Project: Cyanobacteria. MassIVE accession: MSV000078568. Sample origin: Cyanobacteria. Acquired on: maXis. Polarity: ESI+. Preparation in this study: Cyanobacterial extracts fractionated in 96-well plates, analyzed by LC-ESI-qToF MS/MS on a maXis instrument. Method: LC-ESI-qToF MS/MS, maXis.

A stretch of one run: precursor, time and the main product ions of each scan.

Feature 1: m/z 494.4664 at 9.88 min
446.3024(100)  492.3460(49)  447.3066(41)  448.3102(13)  418.3010(9)  242.2821(5)  259.1632(5)  270.3138(5)  322.2205(5)  173.0695(4)  313.8723(3)  226.9483(3)  491.2418(3)  449.3202(3)  219.1157(3)  246.2047(3)  363.2404(3)  491.3322(3)  257.1615(3)  260.8565(3)  261.2134(3)  344.2515(3)

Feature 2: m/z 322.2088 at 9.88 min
276.2282(100)  248.2373(77)  294.2401(68)  266.2444(43)  277.2420(40)  249.2358(36)  94.0681(28)  295.2408(25)  116.0678(23)  123.1196(23)  109.0992(23)  180.1801(21)  237.2155(21)  320.3032(21)  140.0659(21)  308.3166(21)  157.1004(20)  122.0928(20)  198.8648(20)  263.1627(20)  98.0601(19)  192.7837(18)

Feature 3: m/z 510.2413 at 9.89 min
508.5407(100)  508.3308(11)  507.7922(11)  507.3164(10)  275.1623(8)  193.0803(8)  276.1567(8)  507.5651(7)  298.1782(7)  314.2429(6)  499.3856(6)  240.0091(6)  381.2405(6)  232.1732(6)  312.2387(6)  287.1327(6)  475.3023(6)  149.0580(6)  475.8014(6)  402.3055(5)  428.3610(5)  489.8183(5)

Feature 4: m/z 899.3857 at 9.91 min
295.1279(100)  897.5448(61)  363.1899(55)  229.1165(49)  245.1483(40)  296.1259(35)  532.3019(33)  581.3380(33)  395.2681(29)  429.2576(29)  895.5491(27)  399.2444(27)  285.1833(26)  191.1039(26)  311.1981(26)  298.1779(24)  359.2148(24)  448.2470(24)  581.3774(24)  514.2981(23)  261.1071(22)  896.5342(22)

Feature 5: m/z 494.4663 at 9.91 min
446.3040(100)  492.3439(71)  447.3062(70)  276.1863(23)  492.5497(20)  418.3014(19)  270.3141(18)  463.3100(15)  214.1602(15)  400.0614(14)  131.0868(14)  259.1632(14)  345.1503(14)  492.2783(14)  262.1467(14)  411.1537(14)  349.3068(13)  217.0967(13)  217.1172(12)  241.1158(12)  324.2214(12)  305.1312(12)

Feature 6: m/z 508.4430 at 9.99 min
256.1855(100)  505.1709(79)  135.0784(78)  163.0724(78)  376.0655(75)  145.0580(68)  159.8819(68)  188.0550(66)  454.8842(65)  200.0203(61)  298.2318(60)  257.0603(59)  258.0789(59)  305.0166(59)  403.0941(59)  414.2264(59)  226.8782(58)  499.2039(58)  406.1476(56)  464.2630(56)  175.0240(53)  256.2284(53)

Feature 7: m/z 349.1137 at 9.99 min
160.0908(100)  347.0706(96)  156.0562(90)  158.0258(88)  135.0738(86)  122.0219(75)  331.1599(75)  305.1082(71)  347.1741(67)

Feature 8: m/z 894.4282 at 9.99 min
363.0871(100)  229.0500(84)  397.1160(54)  295.0461(48)  151.0290(46)  749.2761(46)  323.0639(44)  158.0599(43)  397.0830(38)  455.1729(38)  226.8815(35)  296.0438(35)  329.1365(35)  445.1075(34)  699.2095(34)  359.0584(33)  565.2238(33)  423.1538(31)  462.1906(31)  164.0317(30)  499.1450(30)  261.0759(29)

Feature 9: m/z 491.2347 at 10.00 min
488.1860(100)  489.2067(69)  488.6885(59)  191.0075(57)  488.7238(42)  233.0473(40)  356.1543(40)  448.1963(36)  455.1559(35)  193.0174(34)  259.0891(34)  242.2157(32)  158.9149(32)  257.0680(31)  447.1481(31)  247.7271(30)  278.0497(30)  189.0686(27)  489.0924(27)  410.0864(27)  275.0522(26)  420.7550(26)

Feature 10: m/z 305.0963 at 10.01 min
303.0494(100)  146.0686(63)  302.9297(62)  261.8577(53)  109.0278(49)  156.9049(48)  212.1749(48)  185.2310(47)  187.0905(45)  197.8988(44)  303.0234(31)

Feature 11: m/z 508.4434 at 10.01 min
505.1783(100)  506.1815(54)  275.0851(25)  256.1842(23)  226.8903(18)  429.1608(17)  491.2083(17)  205.0602(16)  506.4076(15)  193.0294(15)  277.0023(15)  260.0964(15)  256.2285(14)  443.2274(14)  257.1911(14)  270.8973(14)  505.1068(14)  116.0681(13)  95.0543(13)  135.0322(13)  247.0518(13)  465.1927(13)

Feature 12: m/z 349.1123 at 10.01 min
177.1122(100)  123.0460(63)  161.0918(62)  135.0345(56)  233.0824(55)  261.1788(55)  333.1820(55)  121.0613(54)  129.0294(53)  185.0767(53)  182.9716(52)  229.1324(52)  347.1499(51)  171.0692(49)  126.0613(48)  140.9494(48)  216.8546(48)  93.0457(46)  347.0296(46)  106.0466(45)  189.0686(45)  95.0543(44)

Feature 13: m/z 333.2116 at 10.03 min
287.1514(100)  245.1540(57)  269.1473(50)  203.1218(44)  263.1195(39)  122.0640(36)  259.1246(34)  175.0955(31)  149.0868(29)  121.0630(27)  187.0936(26)  189.1065(26)  271.1599(26)  149.0522(24)  331.0938(24)  259.1786(24)  135.0761(23)  148.0755(22)  133.0595(22)  132.0551(21)  161.0834(21)  119.0481(20)

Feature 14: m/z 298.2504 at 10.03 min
109.0716(100)  281.1174(83)  159.9226(79)  136.8813(76)  158.1087(76)  252.7979(76)  250.0565(73)  259.0904(71)  132.0483(70)  279.0663(68)  227.8848(63)  164.9634(57)  229.1449(57)  250.1163(57)  133.0309(56)

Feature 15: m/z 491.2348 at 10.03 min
435.1978(100)  489.2043(98)  123.0029(74)  488.1797(59)  189.0324(49)  282.2794(46)  433.2411(46)  105.0351(45)  236.0660(45)  251.0825(45)  196.9460(44)  257.0672(44)  376.0972(42)  421.1191(41)  208.0400(40)  242.2113(40)  405.1467(40)  413.1371(40)  471.7358(40)  488.6940(39)  259.0887(38)  270.2469(38)

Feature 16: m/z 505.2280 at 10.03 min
256.1861(100)  503.1417(58)  461.1955(47)  135.0787(38)  207.0492(36)  155.0206(36)  292.1583(35)  327.1361(35)  147.0742(34)  319.1288(34)  345.6530(34)  360.0743(34)  119.0516(34)  285.8741(34)  500.2102(32)  304.2129(32)  284.2114(31)  437.1024(31)  484.3284(30)  441.0028(30)  462.2227(30)  203.1194(29)

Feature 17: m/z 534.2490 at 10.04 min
265.8753(100)  531.3726(100)  530.3800(76)  493.1852(74)  532.1866(73)  128.9347(62)  397.9467(51)  531.2158(50)  181.0261(48)  231.1127(47)  269.1390(46)  532.6909(46)  467.1192(42)  155.0430(42)  159.0783(42)  531.4160(42)  207.0798(41)  242.8636(41)  390.1233(41)  363.0554(40)  191.1153(39)  260.0809(39)

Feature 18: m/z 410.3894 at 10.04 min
408.2160(100)  145.0536(64)  183.0662(63)  147.0757(62)  312.1586(58)  194.0502(57)  391.2152(57)  407.2022(55)  287.0527(53)  225.0942(52)  156.0416(49)  373.0591(49)  186.1640(48)  205.0350(48)  242.2090(48)  285.1682(48)  389.0787(48)  395.2643(48)  175.0638(47)  343.1276(47)  393.0721(47)  124.0857(46)

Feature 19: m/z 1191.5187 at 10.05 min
226.8841(100)  591.2257(80)  1189.3933(74)  691.2512(71)  508.1999(70)  329.0669(61)  607.2104(60)  1187.3778(57)  773.2623(52)  197.0656(48)  673.2477(48)  1128.0398(48)  693.2704(47)  261.0321(46)  537.1816(45)  566.7216(45)  426.1015(44)  591.3057(44)  521.1667(43)  1188.3890(43)  175.0632(43)  338.1184(43)

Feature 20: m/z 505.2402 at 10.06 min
466.1983(100)  207.0364(99)  437.1055(93)  284.2077(85)  503.2149(74)  193.0284(63)  270.2427(57)  136.8740(56)  203.0820(55)  439.0129(55)  474.1576(55)  246.0296(52)  465.1989(52)  301.1248(51)  171.0148(50)  423.0065(50)  460.1525(49)  335.0852(48)  402.1678(48)  120.0542(47)  203.1586(46)  219.1193(46)

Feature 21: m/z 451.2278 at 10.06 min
413.1429(100)  411.1984(57)  393.1028(43)  226.0200(42)  124.0899(40)  215.0857(38)  374.2120(36)  147.0368(35)  315.1387(35)  448.1835(35)  141.0816(33)  210.0589(33)  215.0244(33)  177.0692(33)  296.0780(33)  386.0698(33)  449.0748(32)  219.0398(31)  95.0542(28)  200.9443(28)  412.1800(28)  342.1766(28)

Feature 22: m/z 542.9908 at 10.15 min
541.2802(100)  540.3473(87)  541.3761(85)  225.0530(81)  249.1099(72)  467.3111(65)  227.0380(63)  507.3064(52)  541.3288(47)  453.3482(45)  458.9370(42)  209.0270(41)  211.1248(39)  166.0964(39)  222.1920(39)  336.9165(39)  265.9713(38)  134.9994(37)  176.1479(37)  257.2657(37)  495.2708(36)  216.1006(35)

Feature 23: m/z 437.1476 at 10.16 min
149.0216(100)  393.2936(64)  167.0327(54)  150.0236(35)  279.1576(35)  113.1301(35)  147.1181(34)  435.2868(32)  435.3139(30)  391.2832(26)  233.1560(25)  434.2802(23)  251.0766(22)  191.1153(21)  399.2936(21)  400.2955(21)  190.9008(20)  213.1041(20)  394.3018(20)  123.1126(20)  105.0694(19)  389.3399(19)

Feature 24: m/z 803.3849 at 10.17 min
413.2658(100)  414.2677(40)  301.1396(11)  415.2699(5)  302.1417(2)  413.9301(2)  189.0142(1)  171.0035(1)

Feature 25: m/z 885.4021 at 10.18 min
495.2966(100)  413.2638(40)  496.3001(36)  494.5630(17)  414.2659(12)  883.5652(9)  495.5657(7)  497.3042(6)  496.5722(4)  301.1347(3)  499.3137(2)  515.3099(2)  450.2656(2)  177.0840(2)  498.8948(2)  362.9216(2)  493.3158(2)  445.2379(2)  881.5566(2)  259.1265(2)  329.1805(2)  513.3053(2)

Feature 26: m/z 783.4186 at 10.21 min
393.3387(100)  413.3088(43)  394.3420(36)  414.3108(16)  395.3513(12)  301.1727(5)  781.5692(5)  394.4157(5)  302.2727(4)  180.9085(4)  302.1783(4)  210.0050(4)  156.0531(4)  149.0370(3)  749.5551(3)  171.0316(3)  677.5001(3)  402.3098(3)  133.1117(3)  458.1885(3)  616.5042(3)  148.0993(3)

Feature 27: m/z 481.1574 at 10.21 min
413.3109(100)  414.3119(28)  415.3182(5)  301.1682(4)  349.0405(2)  416.3284(2)  413.2287(2)  135.1351(2)  316.2344(2)  331.9527(2)  189.0331(2)  478.3915(2)  431.3254(2)  127.0164(2)  219.1957(1)  453.3837(1)  435.3056(1)  317.3146(1)  479.4171(1)  356.2563(1)  405.3770(1)  420.4019(1)

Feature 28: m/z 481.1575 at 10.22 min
413.3104(100)  414.3128(29)  415.3153(10)  301.1736(5)  169.1477(2)  257.1066(2)  176.0597(2)  189.0384(2)  432.3344(2)  153.1005(2)  143.1028(2)  173.1018(2)  357.2752(2)  479.2811(2)  479.3793(2)  413.1893(2)  413.7943(2)  437.3012(2)  337.3845(2)  179.1678(2)  109.1154(1)  123.1288(1)

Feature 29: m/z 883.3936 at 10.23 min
495.3546(100)  413.3093(79)  881.6609(78)  497.3669(41)  363.2325(38)  493.3821(37)  295.1592(37)  496.3608(30)  880.6372(30)  414.3139(28)  491.3820(26)  367.1864(25)  285.1818(24)  349.2528(24)  496.4003(24)  268.9957(23)  398.2772(23)  229.1827(22)  448.3307(21)  481.3437(21)  313.2059(20)  331.2211(20)

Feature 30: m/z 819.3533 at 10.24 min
429.2851(100)  430.2891(27)  413.3091(21)  427.3273(16)  431.2900(14)  816.6047(10)  414.3105(9)  428.3281(8)  429.3700(5)  432.2861(5)  226.9748(4)  430.9590(4)  158.9818(4)  301.1749(4)  815.6007(3)  817.6597(3)  431.0940(3)  434.3297(3)  635.5486(3)  119.0951(3)  184.1482(3)  197.9926(3)

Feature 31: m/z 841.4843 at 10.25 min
413.2657(100)  451.3733(77)  414.2708(24)  452.3807(20)  226.9497(18)  301.1420(15)  448.3471(12)  702.8401(11)  294.9439(9)  772.4913(8)  634.8723(8)  566.8832(7)  415.2737(7)  453.3756(7)  394.2985(6)  771.4998(6)  457.2663(6)  144.0647(6)  109.1014(6)  377.2537(5)  165.0883(5)  455.3014(5)

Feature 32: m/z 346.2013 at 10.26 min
344.2556(100)  329.2180(90)  327.2000(70)  344.2276(68)  343.2684(60)  287.1399(59)  344.3014(58)  162.1562(55)  305.2466(55)  306.8758(55)  216.1249(51)  168.8654(48)  209.0376(48)

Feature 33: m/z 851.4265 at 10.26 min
461.3232(100)  462.3246(28)  226.9479(23)  413.2664(21)  466.5340(19)  462.3779(16)  415.2821(13)  463.3267(12)  847.5657(12)  425.2637(11)  458.3221(11)  802.5690(11)  460.3734(11)  427.2789(10)  549.4412(10)  848.5799(10)  139.1328(10)  565.3696(10)  456.3035(10)  603.3467(9)  834.5479(9)  417.2964(9)

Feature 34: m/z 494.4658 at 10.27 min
226.9524(100)  413.2629(81)  362.9236(72)  259.1662(51)  434.3408(50)  270.3146(44)  294.9439(42)  258.1599(37)  491.2897(37)  277.1772(35)  427.2870(35)  451.2991(33)  492.3116(31)  492.5467(29)  452.3500(29)  491.3386(29)  492.5967(26)  207.1718(25)  465.3440(25)  261.1463(25)  414.2712(24)  233.1540(23)

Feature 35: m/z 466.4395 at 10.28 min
232.1700(100)  427.2817(94)  463.7660(46)  464.3063(42)  463.3226(40)  187.1591(39)  263.1728(39)  163.1484(38)  193.0853(35)  288.2233(35)  365.2538(35)  171.0053(34)  188.1472(34)  380.2472(33)  464.7814(33)  186.0664(32)  260.1733(31)  219.1720(30)  356.6911(30)  451.3118(30)  463.2828(29)  107.0823(28)

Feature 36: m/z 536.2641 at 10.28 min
490.3278(100)  281.0505(92)  223.0652(68)  299.0569(61)  224.0635(54)  282.0544(53)  521.1179(51)  534.3658(49)  208.0307(48)  491.3202(48)  300.0591(47)  533.3751(44)  225.0408(41)  503.1100(41)  147.0650(40)  297.0839(36)  494.5337(35)  461.3303(34)  352.2256(33)  122.0996(33)  257.1328(32)  354.2451(32)

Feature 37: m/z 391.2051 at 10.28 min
149.0222(100)  167.0332(31)  150.0267(29)  389.3000(13)  279.1597(10)  389.1649(10)  389.2527(9)  389.3495(9)  347.2592(8)  108.0833(7)  148.9927(7)  119.0864(7)  168.0338(7)  305.2542(7)  324.7420(7)  185.8900(6)  253.8790(6)  111.0408(6)  113.1327(6)  261.1507(6)  151.0252(6)  184.9769(6)

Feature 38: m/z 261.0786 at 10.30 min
259.1082(100)  187.0555(64)  234.9559(54)  259.0826(48)  259.1690(44)  179.1853(43)  123.1219(36)  124.8545(35)  259.2751(30)

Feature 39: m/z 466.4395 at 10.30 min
463.2955(100)  427.2794(88)  464.3149(69)  438.3293(64)  227.1707(51)  265.9599(49)  201.0512(47)  226.9458(47)  242.2833(47)  186.0635(46)  229.1544(46)  241.2007(46)  464.7755(46)  425.3315(45)  149.1310(44)  219.1683(43)  426.9376(43)  173.1246(42)  233.2328(42)  248.1940(41)  260.1625(40)  364.1704(40)

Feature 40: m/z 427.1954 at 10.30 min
226.9505(100)  408.4193(16)  272.2458(16)  241.1512(15)  255.2153(15)  396.2702(15)  241.1895(15)  425.2771(15)  136.0843(14)  219.2131(14)  425.2419(14)  139.8259(14)  158.9669(13)  232.1765(13)  389.2917(13)  133.1018(12)  343.2091(12)  175.1438(12)  213.1687(12)  312.2952(12)  315.1499(12)  322.1686(12)

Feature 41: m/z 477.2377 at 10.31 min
475.3398(100)  475.0912(12)  432.3231(9)  433.3308(8)  436.2758(8)  450.2955(7)  209.0115(7)  399.3340(7)  449.2962(7)  474.3615(7)  203.1048(6)  435.3300(6)  475.5066(6)  474.0963(6)  461.3794(6)  199.1176(6)  212.0053(5)  246.1923(5)  150.0607(5)  305.2360(5)  434.3412(5)  459.2771(5)

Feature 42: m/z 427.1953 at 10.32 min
226.9502(100)  425.2515(80)  316.2814(42)  425.2963(41)  425.3256(41)  260.2273(39)  402.3736(39)  183.0415(31)  407.2541(31)  425.4897(30)  246.2236(28)  379.2349(27)  147.0728(27)  158.9602(26)  392.8475(26)  411.2271(25)  184.8929(24)  290.2061(24)  315.1642(24)  107.9612(23)  185.1284(23)  288.2280(23)

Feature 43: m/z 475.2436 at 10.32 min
473.1000(100)  199.1689(57)  435.3239(50)  449.2970(48)  387.2869(43)  433.3237(43)  473.3418(41)  472.1051(36)  270.9899(35)  261.1847(33)  435.2708(32)  436.3196(32)  167.1090(30)  266.1995(30)  459.2824(29)  200.9525(28)  259.1819(28)  117.9556(28)  473.2000(28)  308.6909(27)  432.3222(27)  461.3727(27)

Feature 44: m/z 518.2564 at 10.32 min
454.3080(100)  472.3235(67)  477.3287(51)  473.3210(46)  434.3425(40)  516.4179(38)  455.3210(31)  333.1431(30)  178.0977(30)  103.0562(29)  516.3602(28)  127.0385(27)  273.1002(26)  504.2269(26)  130.1592(26)  280.2126(26)  492.3410(26)  263.1726(25)  481.2777(25)  228.1946(24)  152.1398(24)  456.3559(24)

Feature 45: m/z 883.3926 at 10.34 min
881.5472(100)  494.5637(64)  815.5128(32)  515.3125(32)  226.9472(31)  413.2720(24)  299.2011(22)  463.2321(22)  313.1383(21)  489.3478(20)  495.5598(20)  409.2765(19)  591.2693(19)  363.1928(19)  477.3312(19)  259.1669(19)  513.2928(19)  491.2820(19)  581.3491(18)  880.6303(18)  475.3382(18)  327.1913(18)

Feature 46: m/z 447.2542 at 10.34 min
191.1030(100)  432.3295(61)  445.3254(39)  111.0848(35)  243.9510(35)  193.0824(35)  402.4058(33)  131.0848(30)  208.2270(30)  229.1214(29)  385.3547(28)  445.2465(28)  129.9845(27)  430.3639(26)  171.1354(25)  209.1008(25)  217.1030(25)  396.3614(25)  158.9644(25)  205.0891(25)  258.1821(25)  389.2998(25)

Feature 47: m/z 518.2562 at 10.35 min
516.3561(100)  432.3232(89)  454.3101(74)  515.3222(73)  325.2069(71)  472.3193(59)  516.4051(55)  235.1740(53)  157.1155(51)  405.3130(50)  476.3360(50)  502.5439(50)  219.1749(49)  301.2237(48)  129.9867(47)  158.9666(47)  251.1722(47)  246.1581(46)  435.3461(46)  246.2018(45)  318.2911(45)  477.3333(45)

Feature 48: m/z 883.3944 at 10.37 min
881.5526(100)  494.5607(46)  381.2010(27)  470.3550(25)  880.6159(21)  226.9531(20)  395.2567(19)  447.2959(19)  467.3279(17)  362.9230(17)  197.1262(16)  879.5295(16)  397.2395(15)  751.4903(15)  495.3464(15)  241.1534(15)  478.3355(15)  427.2798(14)  465.3552(14)  529.2866(14)  407.2899(14)  311.1829(14)

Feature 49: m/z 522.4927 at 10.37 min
520.5792(100)  520.3698(97)  388.8446(62)  270.3122(59)  519.3746(49)  259.9383(39)  265.1711(39)  142.0843(36)  121.0880(35)  205.9218(35)  507.4263(35)  163.0745(34)  268.2974(33)  453.1435(32)  233.1142(31)  129.0694(31)  284.3344(31)  475.3360(31)  479.3760(31)  151.0128(30)  430.3609(30)  454.3302(29)

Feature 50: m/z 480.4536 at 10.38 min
478.3484(100)  441.2936(59)  477.3371(59)  413.2705(52)  289.1594(43)  267.1058(39)  153.0639(37)  157.1029(35)  243.2072(35)  443.7595(34)  155.1041(33)  440.2930(33)  463.3664(33)  464.3562(33)  187.0576(33)  442.3042(33)  473.1706(33)  243.9464(32)  217.1539(31)  441.2475(31)  127.1102(30)  162.0622(30)

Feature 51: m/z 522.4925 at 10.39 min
520.3720(100)  520.5736(71)  519.3581(50)  270.3129(45)  454.3575(25)  458.2909(25)  207.1797(24)  226.9465(22)  317.9212(21)  455.3678(21)  127.1421(21)  487.3721(20)  477.3253(19)  260.1689(19)  283.1674(19)  456.8437(19)  520.8205(19)  137.0560(18)  265.1577(18)  372.2373(18)  357.2426(17)  456.2867(17)

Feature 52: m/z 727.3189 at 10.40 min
685.4453(100)  725.4568(89)  657.3518(81)  723.4344(80)  434.2905(72)  724.4891(72)  498.9056(69)  198.1917(68)  268.2252(68)  401.9259(68)  456.8267(68)  219.1007(65)  311.3001(64)  685.4968(64)  403.2594(63)  419.2706(63)  242.1591(61)  518.3622(61)  687.4586(61)  321.1544(60)  697.5579(59)  158.9562(56)

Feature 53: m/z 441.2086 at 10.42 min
439.2817(100)  438.2339(70)  438.3305(59)  175.0223(40)  175.1105(39)  439.2402(38)  137.1282(38)  146.1063(36)  437.2729(35)  241.1877(34)  393.3435(34)  289.0776(32)  304.9781(32)  284.1795(32)  285.0623(32)  383.3252(31)  371.2437(30)  169.1028(30)  177.0895(30)  191.1017(30)  306.8958(30)  287.3143(29)

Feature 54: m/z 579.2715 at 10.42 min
281.1679(100)  577.3708(84)  321.1990(69)  534.3809(64)  265.2177(63)  498.2249(59)  422.2665(56)  511.2739(56)  270.1938(55)  224.0648(50)  508.7574(50)  397.2007(49)  107.9630(48)  107.0820(47)  371.2053(45)  121.1009(44)  178.0945(44)  441.2912(43)  181.0302(42)  261.1454(42)  515.3854(42)  173.0744(41)

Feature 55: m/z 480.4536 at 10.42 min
477.3333(100)  441.2970(82)  438.3177(79)  439.2805(76)  413.2669(69)  442.2894(61)  189.0935(51)  217.1669(42)  395.1254(42)  141.1248(41)  450.3344(41)  478.2881(41)  183.1191(39)  231.2097(39)  377.3027(39)  461.3459(39)  478.4954(39)  264.1154(38)  417.2399(37)  173.0744(36)  440.2822(36)  450.2921(36)

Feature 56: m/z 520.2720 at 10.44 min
518.3602(100)  474.3297(73)  441.2971(43)  517.3674(38)  475.3320(33)  477.3397(32)  476.3460(22)  434.3198(21)  459.3440(21)  451.3276(21)  494.9928(20)  517.4523(18)  443.3567(17)  428.9456(17)  385.8893(17)  432.3440(17)  517.5094(16)  137.0980(16)  503.3032(16)  442.2889(16)  137.1260(15)  270.3080(15)

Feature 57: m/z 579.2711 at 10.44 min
173.0773(100)  467.2683(58)  321.1938(50)  576.3738(46)  233.1739(44)  576.2946(43)  232.1702(40)  173.1531(39)  170.9685(37)  174.0734(37)  183.2323(37)  276.1664(37)  345.2206(37)  573.4131(37)  267.0307(37)  266.2185(36)  169.0822(35)  159.1156(35)  447.2197(35)  175.1474(34)  265.2133(33)  539.3502(33)

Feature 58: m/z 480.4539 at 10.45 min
441.2935(100)  439.2816(42)  442.3008(35)  477.3361(35)  240.2679(17)  292.2361(16)  295.9282(14)  233.1595(14)  384.2103(14)  169.0512(14)  229.1028(13)  247.1858(13)  459.3141(13)  238.1690(13)  149.0992(12)  410.3391(12)  199.1060(12)  441.2476(12)  150.1263(12)  180.9982(12)  414.4040(12)  432.1827(12)

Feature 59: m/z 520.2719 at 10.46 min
517.3707(100)  474.3342(99)  441.2968(88)  475.3289(88)  518.3566(77)  455.3053(48)  270.3115(47)  477.3302(43)  517.4554(38)  479.3146(36)  127.1142(31)  133.0934(31)  109.1009(29)  314.2379(29)  513.1869(29)  163.1145(29)  455.2696(28)  455.3554(28)  237.1824(28)  480.0802(28)  427.6844(27)  455.8694(27)

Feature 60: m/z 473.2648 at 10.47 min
471.1019(100)  191.1006(92)  172.1128(79)  471.3255(53)  175.1088(51)  201.1596(46)  298.0329(41)  473.2675(40)  430.2859(38)  309.1126(34)  459.3000(34)  171.1216(33)  434.3145(32)  329.2235(32)  200.9516(31)  441.2547(31)  471.7458(31)  159.1214(30)  97.0652(30)  219.1680(30)  116.0531(29)  190.1234(28)

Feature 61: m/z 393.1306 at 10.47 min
391.3149(100)  149.0189(99)  150.0240(64)  167.0311(37)  390.3257(29)  391.1517(26)  325.0595(26)  253.2060(24)  390.1781(24)  391.2725(24)  151.0195(23)  157.1023(23)  120.9868(22)  391.1947(22)  145.0904(21)  264.8980(20)  171.0227(20)  189.0795(20)  375.3681(20)  391.2390(20)  337.2362(19)  185.1275(18)

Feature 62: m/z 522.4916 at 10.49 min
520.3727(100)  520.5740(6)  233.1566(5)  520.8121(5)  184.8851(4)  252.8705(4)  223.0677(4)  478.3249(4)  519.3393(4)  195.1469(3)  184.1299(3)  205.1622(3)  257.1506(3)  183.1295(3)  121.0722(3)  167.0979(3)  441.3040(3)  259.1643(3)  90.9730(3)  122.0960(3)  161.0575(3)  386.9875(3)

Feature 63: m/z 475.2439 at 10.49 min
473.3531(100)  473.0976(51)  148.0438(33)  241.2460(28)  172.1141(24)  473.2955(22)  191.1014(21)  473.4927(21)  473.1961(19)  459.2800(18)  472.0995(18)  162.0895(17)  419.2983(17)  107.0818(16)  142.1194(15)  175.0930(15)  270.9855(15)  307.1916(15)  391.8053(15)  433.2845(15)  472.3453(15)  133.0783(15)
